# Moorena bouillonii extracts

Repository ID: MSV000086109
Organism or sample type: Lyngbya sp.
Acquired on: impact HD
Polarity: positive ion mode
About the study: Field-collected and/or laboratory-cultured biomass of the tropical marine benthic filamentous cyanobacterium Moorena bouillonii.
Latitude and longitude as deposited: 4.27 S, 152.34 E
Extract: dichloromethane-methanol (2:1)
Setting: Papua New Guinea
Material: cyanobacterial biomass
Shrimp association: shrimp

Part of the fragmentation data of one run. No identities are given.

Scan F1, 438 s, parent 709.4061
m/z	rel. int.
181.0622	0.02
354.1980	0.02
408.2420	0.02
409.2508	0.03
422.2547	0.03
423.2667	0.01
440.2185	0.02
441.2453	0.02
476.3108	0.03
477.3170	0.02
495.2625	0.01
544.3765	0.06
545.3879	0.03
706.5345	0.05
706.5881	0.03
706.6469	0.02
706.7285	0.02
707.1633	0.03
707.4810	0.02
707.5434	0.03
707.6415	0.03
709.4055	1.00

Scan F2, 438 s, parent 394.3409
m/z	rel. int.
119.0595	0.01
134.0709	0.13
135.0741	0.03
149.0007	0.02
159.0943	0.02
209.0625	0.02
322.2457	0.04
323.2467	0.03
324.2587	0.01
392.2506	0.01
394.3395	1.00

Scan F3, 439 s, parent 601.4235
m/z	rel. int.
95.0547	0.02
105.0411	0.01
116.0265	0.02
123.0152	0.01
151.0533	0.04
177.0713	0.01
179.0851	0.01
191.0868	0.02
207.0801	0.01
223.0863	0.01
267.1062	0.01
323.1758	0.01
374.2644	0.01
598.4562	0.01
598.6256	0.03
599.4165	0.01
599.4857	0.03
599.5327	0.05
601.4233	1.00

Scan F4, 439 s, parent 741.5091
m/z	rel. int.
191.0857	0.06
461.2942	0.09
559.3764	0.15
560.3759	0.07
589.3932	0.06
601.4203	0.05
626.4290	0.06
641.4180	0.10
665.4619	0.07
683.4657	0.10
709.4842	0.41
710.4896	0.24
723.4974	0.40
724.5015	0.21
725.5139	0.07
738.7154	0.06
738.7871	0.10
739.2485	0.07
739.4919	0.16
739.5857	0.06
739.7963	0.11
741.5086	1.00

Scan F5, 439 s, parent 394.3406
m/z	rel. int.
109.0719	0.02
134.0723	0.16
183.0437	0.01
195.0777	0.02
209.0564	0.02
223.0771	0.01
277.1244	0.01
293.1557	0.01
322.2462	0.04
323.2485	0.06
337.1925	0.02
392.2281	0.01
394.3401	1.00

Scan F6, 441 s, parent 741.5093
m/z	rel. int.
159.0962	0.05
461.2647	0.05
461.2971	0.06
476.3150	0.06
575.4010	0.05
641.4245	0.17
642.4200	0.06
683.4658	0.08
709.4803	0.41
710.4835	0.17
711.4921	0.05
723.4941	0.34
724.4974	0.11
725.5126	0.11
738.5126	0.07
738.5969	0.07
738.7808	0.08
739.2526	0.16
739.4969	0.20
739.5979	0.08
739.7838	0.05
741.5068	1.00

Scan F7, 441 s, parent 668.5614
m/z	rel. int.
86.0652	0.04
96.0519	0.05
116.0259	0.05
173.0379	0.10
191.0526	0.09
241.1075	0.04
250.1999	0.05
283.2506	0.30
284.2531	0.04
311.2854	0.25
312.2884	0.05
342.1960	0.05
380.2488	0.06
398.2632	0.08
443.3456	0.05
650.5502	0.46
651.5579	0.21
652.5554	0.07
665.5646	0.12
666.5707	0.09
666.6616	0.07
668.5615	1.00

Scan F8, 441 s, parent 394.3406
m/z	rel. int.
123.0146	0.01
134.0722	0.17
150.0439	0.01
203.0847	0.01
209.0595	0.01
322.2420	0.05
323.2511	0.04
335.1710	0.02
355.2341	0.01
394.3405	1.00

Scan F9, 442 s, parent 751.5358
m/z	rel. int.
75.8782	0.02
95.0596	0.02
127.0156	0.02
183.0422	0.02
209.0560	0.02
235.1167	0.02
311.2458	0.02
313.2615	0.03
473.3012	0.02
495.2929	0.12
497.3101	0.11
498.2996	0.02
627.6074	0.04
628.6058	0.02
633.4297	0.01
748.5067	0.03
748.7064	0.05
749.4919	0.04
749.5280	0.04
749.5846	0.02
749.6631	0.03
751.5359	1.00

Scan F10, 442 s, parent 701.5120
m/z	rel. int.
101.0418	0.04
151.0541	0.06
191.0847	0.07
237.0619	0.10
312.2872	0.04
355.0636	0.09
359.0166	0.06
601.4278	0.07
613.5928	0.09
639.4695	0.03
641.4912	0.68
642.4941	0.32
643.4977	0.10
655.4665	0.24
656.4728	0.09
657.4839	0.04
698.6810	0.28
699.4568	0.06
699.5111	0.09
699.5848	0.08
699.6948	0.13
701.5098	1.00

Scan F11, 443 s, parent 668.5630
m/z	rel. int.
96.0509	0.05
114.0653	0.04
116.0272	0.04
173.0381	0.09
191.0536	0.10
255.1649	0.05
283.2517	0.23
311.2844	0.23
312.2911	0.07
342.1967	0.04
380.2499	0.08
443.3470	0.05
499.4091	0.05
551.3238	0.04
629.3798	0.07
630.3782	0.05
650.5532	0.53
651.5554	0.25
665.4912	0.04
665.5641	0.12
666.5652	0.07
668.5633	1.00

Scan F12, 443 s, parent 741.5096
m/z	rel. int.
461.2961	0.06
476.3152	0.05
557.3987	0.06
559.3716	0.07
585.3875	0.06
615.3995	0.06
627.4468	0.05
641.4136	0.17
642.4180	0.11
654.4604	0.05
703.5309	0.04
709.4826	0.13
723.5034	0.20
724.4935	0.11
738.7024	0.05
738.7891	0.06
739.2460	0.09
739.4170	0.05
739.4900	0.19
739.6400	0.07
739.7966	0.06
741.5098	1.00

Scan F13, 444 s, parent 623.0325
m/z	rel. int.
269.9247	0.04
287.9349	0.04
289.9321	0.07
290.9160	0.04
331.9453	0.11
333.9407	0.04
351.9527	0.08
353.9477	0.05
391.9670	0.04
393.9640	0.19
395.9606	0.04
413.9716	0.14
415.9679	0.13
455.9836	0.20
457.9776	0.07
475.9907	0.20
477.9851	0.36
478.9836	0.04
540.0042	0.96
541.0075	0.11
558.0171	0.30
623.0319	1.00

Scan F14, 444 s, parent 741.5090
m/z	rel. int.
151.0511	0.04
191.0906	0.05
461.2552	0.05
461.3007	0.07
476.3190	0.08
559.3703	0.08
603.4031	0.05
627.4380	0.10
641.4209	0.17
642.4243	0.11
703.5339	0.04
723.4951	0.21
724.4974	0.13
725.5137	0.06
738.7137	0.06
738.7839	0.07
739.4913	0.22
739.5817	0.05
739.6216	0.05
739.6599	0.06
739.7762	0.06
741.5073	1.00

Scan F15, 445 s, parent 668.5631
m/z	rel. int.
86.0648	0.06
96.0510	0.05
173.0398	0.06
191.0514	0.14
283.2521	0.24
284.2527	0.05
311.2831	0.23
312.2893	0.07
342.1988	0.04
380.2537	0.07
398.2662	0.06
443.3459	0.04
503.4431	0.04
629.3794	0.05
650.5505	0.50
651.5527	0.32
652.5573	0.07
665.5588	0.14
666.4661	0.04
666.5653	0.12
666.6783	0.05
668.5624	1.00

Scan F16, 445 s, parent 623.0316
m/z	rel. int.
269.9239	0.04
289.9317	0.06
290.9175	0.04
291.9256	0.04
329.9471	0.04
331.9441	0.12
333.9385	0.04
351.9495	0.07
373.9556	0.05
393.9637	0.21
413.9714	0.13
415.9649	0.12
455.9828	0.16
457.9781	0.06
475.9902	0.21
477.9857	0.37
478.9809	0.05
540.0039	0.88
541.0044	0.09
558.0152	0.32
559.0210	0.04
623.0312	1.00

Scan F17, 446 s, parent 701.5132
m/z	rel. int.
189.0745	0.03
223.0465	0.02
237.0650	0.06
355.0610	0.03
613.5938	0.04
641.4908	1.00
642.4937	0.39
643.4966	0.12
644.5023	0.03
655.4671	0.02
698.6777	0.12
699.5096	0.04
699.6880	0.05
701.5144	0.48

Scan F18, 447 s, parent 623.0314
m/z	rel. int.
269.9246	0.04
289.9320	0.07
290.9163	0.04
291.9236	0.04
311.9355	0.04
331.9439	0.12
351.9509	0.08
353.9477	0.04
373.9555	0.04
393.9644	0.24
395.9624	0.04
413.9714	0.16
415.9676	0.12
455.9833	0.19
457.9798	0.06
475.9911	0.21
477.9857	0.35
478.9851	0.05
540.0038	0.93
541.0065	0.12
558.0165	0.28
623.0310	1.00

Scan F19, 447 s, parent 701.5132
m/z	rel. int.
237.0634	0.07
238.0623	0.02
299.0465	0.02
311.2835	0.02
613.5875	0.03
641.4893	1.00
642.4934	0.51
643.4974	0.12
644.5001	0.03
698.6770	0.12
699.5131	0.05
699.5820	0.03
699.6860	0.05
701.5137	0.47

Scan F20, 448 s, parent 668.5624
m/z	rel. int.
96.0510	0.03
131.0235	0.04
173.0378	0.12
181.0536	0.03
191.0515	0.09
225.0272	0.05
241.1081	0.03
255.1584	0.04
283.2507	0.23
284.2542	0.03
311.2836	0.18
312.2895	0.06
342.1960	0.04
380.2494	0.06
398.2637	0.04
443.3443	0.03
594.4879	0.05
650.5493	0.35
651.5554	0.24
652.5624	0.06
666.5921	0.03
668.5618	1.00

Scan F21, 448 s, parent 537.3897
m/z	rel. int.
97.0716	0.01
124.0593	0.01
179.0842	0.01
197.0617	0.01
223.0465	0.01
231.1211	0.01
237.0944	0.02
259.1561	0.03
279.1134	0.01
279.1448	0.02
293.1535	0.01
295.1398	0.02
321.1561	0.01
322.2449	0.01
355.0630	0.01
371.0982	0.02
534.4012	0.02
535.2595	0.02
535.2964	0.03
535.3597	0.01
537.3887	1.00

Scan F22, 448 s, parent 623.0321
m/z	rel. int.
269.9254	0.04
289.9302	0.04
290.9158	0.04
331.9440	0.10
351.9505	0.08
353.9459	0.04
373.9578	0.04
393.9646	0.20
413.9705	0.10
415.9659	0.12
455.9817	0.16
457.9786	0.06
475.9908	0.17
477.9853	0.34
540.0040	0.81
541.0071	0.10
558.0140	0.28
623.0312	1.00

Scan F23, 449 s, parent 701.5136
m/z	rel. int.
237.0635	0.05
613.5916	0.04
641.4910	1.00
642.4945	0.48
643.5012	0.12
644.5037	0.02
698.6776	0.09
699.5368	0.03
699.6885	0.05
701.5111	0.46

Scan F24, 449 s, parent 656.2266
m/z	rel. int.
150.0186	0.02
163.0389	0.02
181.0517	0.04
223.0479	0.03
237.0639	1.00
238.0642	0.23
239.0620	0.11
276.2175	0.05
311.0855	0.06
380.2342	0.03
654.6573	0.03

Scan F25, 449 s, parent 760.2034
m/z	rel. int.
223.0474	0.58
224.0474	0.14
225.0270	0.22
266.9861	0.08
281.0387	0.21
284.9987	0.19
285.9989	0.07
297.0686	0.11
299.0504	0.62
300.0525	0.20
301.0481	0.11
355.0614	1.00
356.0617	0.39
357.0606	0.20
358.0567	0.07
359.0216	0.25
360.0193	0.07
371.0925	0.35
372.0934	0.14
373.0803	0.08
429.0838	0.22
430.0837	0.12

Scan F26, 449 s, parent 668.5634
m/z	rel. int.
86.0653	0.03
96.0495	0.05
173.0389	0.05
191.0527	0.11
199.0930	0.03
241.1070	0.04
247.1161	0.03
255.1588	0.03
283.2504	0.16
311.2823	0.16
312.2867	0.06
342.1958	0.03
380.2515	0.09
381.2552	0.02
398.2649	0.04
594.4839	0.03
595.4859	0.02
650.5493	0.40
651.5526	0.24
652.5522	0.03
666.6451	0.03
668.5602	1.00

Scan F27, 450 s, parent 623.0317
m/z	rel. int.
269.9250	0.04
287.9338	0.04
289.9331	0.06
331.9445	0.12
351.9508	0.07
393.9640	0.19
413.9717	0.12
415.9669	0.13
455.9833	0.17
457.9791	0.06
475.9907	0.19
477.9858	0.31
540.0039	0.89
541.0081	0.09
558.0157	0.26
559.0202	0.04
623.0320	1.00

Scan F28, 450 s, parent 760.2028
m/z	rel. int.
223.0470	0.60
224.0475	0.14
225.0274	0.23
281.0393	0.12
282.0375	0.06
284.9976	0.20
285.9986	0.06
297.0724	0.13
299.0504	0.66
300.0516	0.20
301.0476	0.10
341.0087	0.06
355.0624	1.00
356.0621	0.40
357.0598	0.23
359.0199	0.22
360.0181	0.08
371.0941	0.33
372.0928	0.13
373.0824	0.06
429.0839	0.22
430.0843	0.11

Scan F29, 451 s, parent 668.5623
m/z	rel. int.
86.0649	0.04
96.0505	0.07
116.0249	0.03
173.0396	0.07
191.0519	0.08
199.0926	0.04
241.1058	0.04
255.1610	0.03
283.2502	0.13
311.2835	0.15
342.2000	0.06
380.2504	0.05
398.2619	0.05
443.3463	0.03
594.4872	0.04
650.5521	0.40
651.5535	0.21
652.5547	0.05
666.5801	0.03
666.6536	0.05
666.6840	0.04
668.5629	1.00

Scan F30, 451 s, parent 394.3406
m/z	rel. int.
90.9461	0.01
123.0146	0.01
130.1331	0.02
134.0714	0.13
135.0773	0.01
137.0330	0.01
186.1624	0.01
279.1038	0.01
284.2803	0.01
322.2469	0.03
323.2512	0.05
324.2523	0.01
335.1756	0.01
340.3479	0.03
341.3516	0.01
392.2393	0.01
394.3403	1.00

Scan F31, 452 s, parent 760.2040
m/z	rel. int.
223.0477	0.61
224.0489	0.09
225.0280	0.19
266.9857	0.08
281.0385	0.19
284.9973	0.21
297.0712	0.11
299.0510	0.64
300.0516	0.20
301.0478	0.12
341.0072	0.08
355.0613	1.00
356.0631	0.31
357.0601	0.21
358.0600	0.05
359.0215	0.23
360.0235	0.07
371.0929	0.28
372.0922	0.10
373.0858	0.07
429.0826	0.16
430.0833	0.07

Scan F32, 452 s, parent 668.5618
m/z	rel. int.
96.0519	0.05
173.0392	0.12
191.0519	0.09
192.0532	0.03
199.0955	0.03
255.1618	0.04
259.1187	0.03
283.2525	0.14
284.2541	0.04
299.2299	0.03
310.2081	0.03
311.2841	0.20
342.1960	0.03
380.2504	0.10
398.2660	0.04
443.3439	0.03
499.4169	0.04
594.4880	0.03
650.5502	0.54
651.5556	0.29
652.5623	0.04
668.5618	1.00

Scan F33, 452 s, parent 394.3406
m/z	rel. int.
95.0553	0.01
123.0168	0.01
130.1344	0.02
134.0717	0.11
135.0764	0.01
179.0842	0.01
209.0639	0.01
210.1118	0.01
219.0833	0.01
281.0844	0.01
284.2807	0.01
293.1587	0.01
307.1402	0.01
322.2466	0.02
323.2512	0.02
335.1691	0.01
340.3488	0.03
394.3406	1.00

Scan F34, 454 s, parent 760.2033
m/z	rel. int.
223.0473	0.60
224.0482	0.09
225.0281	0.22
266.9868	0.06
281.0388	0.14
284.9985	0.20
285.9966	0.06
297.0708	0.10
299.0502	0.60
300.0511	0.18
301.0468	0.08
355.0617	1.00
356.0623	0.34
357.0617	0.21
359.0184	0.20
360.0231	0.06
371.0938	0.36
372.0961	0.10
373.0869	0.10
429.0826	0.18
430.0858	0.08
431.0798	0.05

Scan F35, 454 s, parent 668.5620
m/z	rel. int.
86.0653	0.05
96.0513	0.07
173.0404	0.09
191.0492	0.11
241.1083	0.05
255.1587	0.04
259.1187	0.03
283.2509	0.16
284.2552	0.03
290.2355	0.06
311.2862	0.16
312.2878	0.06
342.1985	0.07
380.2529	0.08
398.2623	0.05
499.4128	0.04
594.4904	0.06
650.5497	0.55
651.5563	0.27
652.5626	0.05
666.6600	0.04
668.5627	1.00

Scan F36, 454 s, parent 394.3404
m/z	rel. int.
130.1353	0.02
134.0721	0.12
135.0737	0.01
149.0019	0.01
177.0663	0.01
179.0468	0.01
193.0649	0.01
207.0811	0.01
209.0617	0.01
222.1043	0.01
223.0767	0.01
253.1293	0.01
322.2396	0.02
323.2506	0.04
324.2494	0.01
335.1765	0.01
337.1538	0.01
340.3477	0.01
392.1873	0.01
392.2283	0.01
392.3227	0.01
394.3414	1.00

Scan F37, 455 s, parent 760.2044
m/z	rel. int.
223.0476	0.48
224.0505	0.10
225.0281	0.27
266.9836	0.07
281.0395	0.16
284.9973	0.25
285.9973	0.06
297.0695	0.11
299.0514	0.53
300.0542	0.15
301.0485	0.09
355.0612	1.00
356.0626	0.35
357.0607	0.13
359.0185	0.17
371.0925	0.24
372.0919	0.07
429.0796	0.14
430.0858	0.08
725.5146	0.07
757.5358	0.08
758.5438	0.07

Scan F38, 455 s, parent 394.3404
m/z	rel. int.
106.0344	0.01
121.0316	0.01
130.1337	0.02
134.0721	0.12
135.0744	0.01
163.0527	0.01
193.0661	0.01
209.0638	0.01
223.0775	0.01
293.1592	0.01
322.2426	0.03
323.2517	0.04
324.2522	0.01
335.1678	0.01
337.1525	0.01
340.3517	0.02
392.2361	0.01
392.3288	0.01
394.3412	1.00

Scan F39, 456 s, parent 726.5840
m/z	rel. int.
105.0412	0.04
292.1945	0.11
404.3283	0.07
430.3386	0.09
432.3185	0.05
456.3206	0.04
470.3026	0.05
476.3841	0.13
544.4454	0.08
545.4541	0.04
582.4283	0.19
583.4377	0.09
685.4367	0.19
686.4385	0.09
694.5571	0.28
695.5622	0.17
723.4979	1.00
723.6036	0.19
724.5002	0.56
724.6028	0.23
724.7568	0.05
726.5828	0.62

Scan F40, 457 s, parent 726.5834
m/z	rel. int.
292.1958	0.07
404.3267	0.05
430.3418	0.10
456.3219	0.05
470.3035	0.06
476.3868	0.11
500.3894	0.04
544.4492	0.05
545.4497	0.04
568.4478	0.05
582.4286	0.18
583.4332	0.08
685.4388	0.14
686.4382	0.07
694.5552	0.22
695.5591	0.11
723.4982	1.00
723.6028	0.15
724.5015	0.63
724.6025	0.19
724.7068	0.04
726.5847	0.50

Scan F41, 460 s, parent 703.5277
m/z	rel. int.
151.0495	0.03
167.0333	0.02
209.0610	0.02
223.0482	0.02
299.0467	0.02
329.1476	0.02
355.0601	0.03
613.5986	0.03
629.4568	0.07
630.4597	0.03
641.4926	0.16
642.4941	0.07
643.4983	0.03
700.5320	0.02
700.5920	0.04
700.6984	0.05
701.4301	0.03
701.5153	0.09
701.5859	0.03
701.6694	0.03
701.7141	0.03
703.5272	1.00

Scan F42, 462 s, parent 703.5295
m/z	rel. int.
121.0747	0.02
177.0708	0.02
197.0622	0.01
223.0499	0.02
231.1204	0.01
563.4072	0.01
583.5585	0.01
613.6042	0.04
614.6009	0.02
629.4495	0.04
630.4694	0.02
641.4900	0.07
642.4924	0.05
643.5145	0.02
699.7027	0.02
700.5229	0.02
700.6285	0.03
700.6959	0.05
701.3813	0.02
701.5160	0.14
701.6736	0.03
703.5292	1.00

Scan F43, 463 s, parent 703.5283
m/z	rel. int.
209.0608	0.01
271.1018	0.01
277.1298	0.02
299.0490	0.02
355.0566	0.02
371.0908	0.02
563.4070	0.02
613.5863	0.03
614.5923	0.03
639.5010	0.01
641.4890	0.05
643.5070	0.02
659.4808	0.01
700.5172	0.03
700.5846	0.03
700.6447	0.04
700.6943	0.08
701.5087	0.15
701.5838	0.03
701.6442	0.02
701.6964	0.04
703.5290	1.00

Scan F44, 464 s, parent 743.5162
m/z	rel. int.
123.0148	0.04
205.1002	0.05
221.0987	0.04
237.0949	0.04
255.1116	0.04
463.3449	0.05
599.4190	0.04
625.4636	0.11
667.4711	0.42
668.4732	0.27
685.4791	0.14
686.4870	0.08
695.5362	0.10
725.5062	0.18
726.5133	0.07
727.5155	0.05
740.6160	0.04
740.7265	0.16
741.4943	0.22
741.5695	0.09
741.7309	0.10
743.5123	1.00

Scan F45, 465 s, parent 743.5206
m/z	rel. int.
189.0720	0.09
253.0936	0.07
599.4022	0.07
625.4503	0.08
643.4409	0.10
667.4698	1.00
668.4758	0.55
669.4689	0.08
685.4819	0.26
686.4777	0.18
695.5378	0.28
696.5588	0.13
723.4843	0.07
725.5020	0.32
726.5137	0.19
727.5121	0.09
740.5988	0.11
740.7330	0.33
741.4953	0.32
741.5920	0.18
741.6770	0.18
741.7297	0.31

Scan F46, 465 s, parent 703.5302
m/z	rel. int.
135.0932	0.04
191.0874	0.04
197.0635	0.05
209.0612	0.04
223.0483	0.04
299.0522	0.03
355.0576	0.05
359.0169	0.04
395.2806	0.03
613.6045	0.06
614.5997	0.03
641.4954	0.09
642.4926	0.04
657.4822	0.04
699.6887	0.03
700.5406	0.06
700.5786	0.05
700.6815	0.10
701.5146	0.29
701.5737	0.07
701.6853	0.07
703.5289	1.00

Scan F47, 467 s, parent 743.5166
m/z	rel. int.
209.0615	0.04
571.4146	0.03
599.4037	0.07
601.4202	0.04
602.4267	0.03
625.4673	0.04
667.4687	0.43
668.4713	0.25
669.4790	0.05
685.4788	0.11
686.4875	0.10
695.5477	0.13
696.5636	0.08
725.5045	0.20
726.5099	0.07
727.5106	0.05
740.5782	0.03
740.7285	0.09
741.5185	0.13
741.6232	0.07
741.7276	0.08
743.5126	1.00

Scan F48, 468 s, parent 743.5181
m/z	rel. int.
599.4097	0.07
600.4080	0.06
601.4252	0.07
617.4155	0.04
625.4576	0.08
667.4732	0.45
668.4736	0.24
669.4743	0.04
685.4807	0.14
686.4789	0.07
695.5376	0.17
696.5381	0.08
725.4990	0.18
726.5059	0.14
740.5368	0.06
740.6476	0.04
740.7285	0.11
741.5092	0.09
741.5877	0.10
741.6776	0.07
741.7280	0.08
743.5125	1.00

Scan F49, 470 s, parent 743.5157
m/z	rel. int.
599.4110	0.11
600.4192	0.04
601.4303	0.04
625.4598	0.09
667.4739	0.29
668.4745	0.12
669.4782	0.05
685.4761	0.10
686.4787	0.04
695.5404	0.19
696.5400	0.09
697.5405	0.04
725.5040	0.18
726.5051	0.12
740.6591	0.04
740.7327	0.07
740.8018	0.04
741.4875	0.04
741.5224	0.05
741.6009	0.06
741.7242	0.08
743.5082	1.00

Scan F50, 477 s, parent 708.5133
m/z	rel. int.
237.0948	0.05
311.1398	0.05
439.1984	0.11
453.3290	0.06
495.2626	0.83
496.2643	0.27
497.2669	0.06
551.3273	1.00
552.3345	0.40
553.3316	0.10
607.3918	0.99
608.3936	0.40
609.3984	0.10
663.4509	0.97
664.4609	0.35
665.4637	0.11
705.5293	0.06
705.6178	0.05
705.6804	0.05
706.5418	0.06
706.5970	0.05
708.5080	0.13

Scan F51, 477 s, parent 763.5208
m/z	rel. int.
97.0465	0.03
101.0419	1.00
102.0471	0.06
237.0663	0.03
237.0910	0.03
329.1478	0.03
349.1857	0.03
355.0632	0.03
357.1336	0.03
483.3852	0.03
641.6241	0.03
725.5131	0.06
727.5262	0.04
745.5243	0.03
760.5348	0.04
760.5929	0.05
760.6982	0.14
760.7822	0.03
761.5191	0.09
761.6194	0.06
761.7092	0.11

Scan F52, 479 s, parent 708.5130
m/z	rel. int.
161.1118	0.03
191.0867	0.04
197.0584	0.05
413.3029	0.03
439.1967	0.16
440.2107	0.04
495.2611	0.87
496.2692	0.28
551.3273	1.00
552.3296	0.42
553.3351	0.08
607.3907	0.87
608.3928	0.45
609.3918	0.09
663.4539	0.58
664.4564	0.32
665.4644	0.05
705.4913	0.04
706.4756	0.04
706.6024	0.05
706.6741	0.05
708.5106	0.09

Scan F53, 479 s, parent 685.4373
m/z	rel. int.
682.5765	0.01
685.4373	1.00

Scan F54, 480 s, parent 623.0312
m/z	rel. int.
289.9312	0.07
290.9152	0.04
331.9436	0.11
349.9543	0.04
351.9537	0.08
352.9357	0.05
393.9653	0.22
413.9687	0.14
415.9673	0.12
455.9822	0.19
475.9911	0.16
477.9866	0.31
540.0035	0.90
541.0096	0.09
558.0138	0.30
621.5086	0.13
623.0315	1.00

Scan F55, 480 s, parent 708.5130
m/z	rel. int.
383.1285	0.03
439.2002	0.16
440.2054	0.05
495.2635	0.93
496.2689	0.36
497.2719	0.05
551.2712	0.03
551.3268	1.00
552.3317	0.32
553.3409	0.06
607.3909	0.96
608.3936	0.45
609.3970	0.11
663.4526	0.80
664.4582	0.36
665.4636	0.11
688.4769	0.03
705.5266	0.05
706.5088	0.04
706.5947	0.03
706.6335	0.03
708.5045	0.10

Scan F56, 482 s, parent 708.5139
m/z	rel. int.
439.1993	0.11
440.2043	0.04
495.2637	0.91
496.2667	0.21
497.2754	0.06
551.2667	0.02
551.3271	1.00
552.3301	0.44
553.3365	0.05
607.3912	0.93
608.3956	0.40
609.3982	0.09
663.4567	0.71
664.4615	0.37
665.4673	0.08
687.4688	0.03
688.4841	0.02
705.3882	0.03
705.5245	0.03
706.6274	0.03
706.6909	0.02
708.5051	0.08

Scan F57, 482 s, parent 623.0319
m/z	rel. int.
269.9243	0.04
274.9185	0.04
289.9308	0.07
309.9376	0.04
329.9519	0.05
331.9449	0.11
333.9411	0.04
351.9552	0.07
393.9629	0.23
395.9606	0.05
413.9713	0.09
415.9703	0.07
455.9816	0.16
457.9736	0.05
475.9907	0.15
477.9868	0.30
478.9869	0.05
540.0045	0.83
541.0057	0.10
558.0163	0.26
621.5126	0.06
623.0318	1.00

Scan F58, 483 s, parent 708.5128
m/z	rel. int.
383.1325	0.03
439.1982	0.16
440.2128	0.02
487.7961	0.02
495.2637	0.88
496.2659	0.26
497.2689	0.07
551.3278	1.00
552.3293	0.34
553.3335	0.05
607.3910	0.84
608.3959	0.43
609.3977	0.06
663.4543	0.72
664.4566	0.40
665.4591	0.08
705.5072	0.02
705.6502	0.02
708.5052	0.09

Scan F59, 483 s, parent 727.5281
m/z	rel. int.
685.4372	1.00
686.4407	0.44
687.4445	0.11
727.5322	0.04

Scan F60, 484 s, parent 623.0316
m/z	rel. int.
289.9314	0.05
290.9160	0.05
291.9265	0.05
311.9367	0.05
331.9444	0.06
333.9415	0.05
351.9515	0.06
373.9560	0.04
391.9673	0.04
393.9648	0.19
395.9601	0.04
411.9751	0.04
413.9709	0.12
415.9673	0.12
455.9823	0.15
475.9905	0.18
477.9848	0.33
540.0051	0.89
541.0131	0.09
558.0159	0.29
621.5089	0.09
623.0309	1.00

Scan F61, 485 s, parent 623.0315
m/z	rel. int.
289.9304	0.06
331.9461	0.08
333.9409	0.04
351.9504	0.09
352.9357	0.04
353.9469	0.04
393.9634	0.13
413.9714	0.07
415.9655	0.08
455.9835	0.17
457.9771	0.06
475.9911	0.17
477.9859	0.31
540.0040	0.83
541.0082	0.09
558.0148	0.24
559.0164	0.04
621.5100	0.10
623.0321	1.00

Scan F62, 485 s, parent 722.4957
m/z	rel. int.
495.2638	0.09
496.2667	0.03
551.3268	0.10
552.3313	0.03
607.3917	0.07
608.3943	0.03
663.4526	0.06
664.4556	0.03
685.4369	1.00
686.4407	0.27

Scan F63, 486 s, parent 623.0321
m/z	rel. int.
269.9232	0.05
289.9329	0.05
290.9167	0.04
329.9490	0.05
331.9447	0.11
333.9363	0.04
351.9496	0.07
393.9621	0.16
413.9685	0.08
415.9672	0.10
455.9821	0.15
475.9904	0.17
477.9868	0.27
540.0046	0.89
541.0065	0.09
558.0156	0.23
559.0153	0.05
623.0320	1.00
